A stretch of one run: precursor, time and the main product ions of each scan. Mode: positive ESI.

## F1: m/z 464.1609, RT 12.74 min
464.1608 → 100
462.1833 → 2
447.1484 → 3
446.1566 → 6
445.1594 → 2
435.2695 → 3
428.1440 → 2
412.1193 → 3
387.1287 → 5
386.1288 → 12
385.1249 → 2
375.1837 → 2
370.1353 → 2
325.1090 → 2
324.1167 → 2
310.1099 → 2
309.1068 → 3
299.0844 → 4
284.0955 → 2
283.1178 → 2
281.1025 → 1
98.0896 → 2

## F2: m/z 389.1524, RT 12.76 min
279.1091 → 19
278.1045 → 100
277.1017 → 6
260.0951 → 7
259.0843 → 7
133.0565 → 3
129.0551 → 11

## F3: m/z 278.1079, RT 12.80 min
276.1465 → 19
263.1918 → 16
263.0802 → 100
261.0797 → 37
260.0894 → 26
151.0737 → 19
148.0618 → 17
146.0596 → 18
138.0546 → 15
131.0556 → 16
120.0539 → 24
115.0675 → 24
113.0639 → 14
107.0735 → 33
106.0800 → 16
105.0626 → 36
104.0534 → 15
102.0412 → 16
95.0561 → 16
95.0088 → 14
94.0649 → 19
91.0450 → 26

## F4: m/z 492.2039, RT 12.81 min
490.2279 → 23
474.1739 → 23
462.2088 → 27
376.1602 → 28
354.1181 → 21
347.1115 → 22
346.1077 → 83
340.1469 → 23
328.1139 → 22
326.0894 → 23
312.1169 → 28
311.1234 → 99
279.1127 → 32
278.0921 → 54
277.0916 → 100
265.0705 → 23
261.1095 → 25
259.0988 → 55
137.0605 → 100
121.0606 → 24
117.0623 → 23
103.0484 → 26

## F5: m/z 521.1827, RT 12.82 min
519.2633 → 16
519.1649 → 19
518.2194 → 8
504.1818 → 10
503.1575 → 20
502.1486 → 20
385.1413 → 23
384.1338 → 100
367.1202 → 20
366.1262 → 32
358.1377 → 9
357.1479 → 11
356.1470 → 23
354.0876 → 11
353.0755 → 25
349.1315 → 13
348.1149 → 18
330.0897 → 9
322.1107 → 9
320.1253 → 10
319.1016 → 11
278.1080 → 8

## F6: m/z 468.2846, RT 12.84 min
468.2858 → 100
466.3124 → 6
466.1831 → 4
452.1341 → 3
450.1440 → 3
437.2443 → 11
435.2683 → 5
428.2570 → 3
420.2408 → 3
419.2387 → 6
410.2434 → 3
397.2112 → 7
379.1952 → 13
361.1879 → 9
351.2039 → 3
333.1830 → 4
333.0745 → 3
331.1332 → 3
318.1614 → 3
305.1919 → 5
290.1839 → 3
98.0894 → 5

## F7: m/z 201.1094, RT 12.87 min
185.0891 → 31
151.0258 → 22
128.1034 → 29
124.1164 → 31
123.0810 → 35
120.0507 → 24
118.0655 → 31
117.0511 → 26
116.0548 → 24
115.0580 → 29
111.9791 → 44
107.0537 → 59
106.0483 → 28
105.0724 → 36
104.0347 → 44
103.0515 → 100
102.0457 → 59
101.9665 → 35
97.0546 → 30
95.0810 → 28
92.0603 → 24
91.0457 → 28

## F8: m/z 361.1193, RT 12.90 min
359.1022 → 100
345.2106 → 9
345.1260 → 11
344.1030 → 12
343.1187 → 8
342.1014 → 8
341.0963 → 27
326.1316 → 13
324.0743 → 8
316.0096 → 15
315.1072 → 9
314.1282 → 12
313.1121 → 12
299.1212 → 10
295.0796 → 34
286.1216 → 9
284.1013 → 10
267.0905 → 12
257.1102 → 11
130.0623 → 17
109.0571 → 9
108.0807 → 9

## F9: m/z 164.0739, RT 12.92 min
130.1483 → 11
130.0642 → 12
129.8932 → 8
125.0674 → 20
121.0488 → 16
105.0741 → 100
104.0465 → 12
103.0494 → 38

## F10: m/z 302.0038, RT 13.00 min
283.9876 → 4
257.9863 → 15
256.9936 → 16
255.9931 → 100

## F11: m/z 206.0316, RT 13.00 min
178.0813 → 12
176.0668 → 13
158.0435 → 14
140.0334 → 6
135.0917 → 14
130.8326 → 6
129.0435 → 18
128.0594 → 26
121.9823 → 5
121.0274 → 33
120.0853 → 14
117.0858 → 22
115.0713 → 15
112.9846 → 16
111.9844 → 7
105.0622 → 32
104.1408 → 5
104.0434 → 81
103.0530 → 100
102.0302 → 11
97.0889 → 11
91.0449 → 17

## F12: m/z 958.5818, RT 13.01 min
660.9164 → 5
608.3142 → 5
556.1643 → 5
512.2916 → 17
511.3098 → 27
473.1912 → 4
470.1248 → 4
450.2984 → 11
449.2921 → 77
448.2990 → 89
400.3444 → 8
399.3491 → 46
398.3431 → 100
397.4146 → 4
394.1060 → 4
387.2343 → 6
355.2085 → 4
330.1151 → 4
327.9257 → 5
319.1242 → 4
265.1806 → 6
96.0369 → 4

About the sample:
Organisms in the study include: Salinispora, Pseudomonas stutzeri, Pseudomonas plecoglossicida, Bacillus velezensis
Acquired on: micrOTOF-Q II
Preparation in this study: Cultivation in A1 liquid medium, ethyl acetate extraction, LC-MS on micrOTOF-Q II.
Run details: medium: A1 liquid medium; material: culture extract; extract: ethyl acetate
Dataset: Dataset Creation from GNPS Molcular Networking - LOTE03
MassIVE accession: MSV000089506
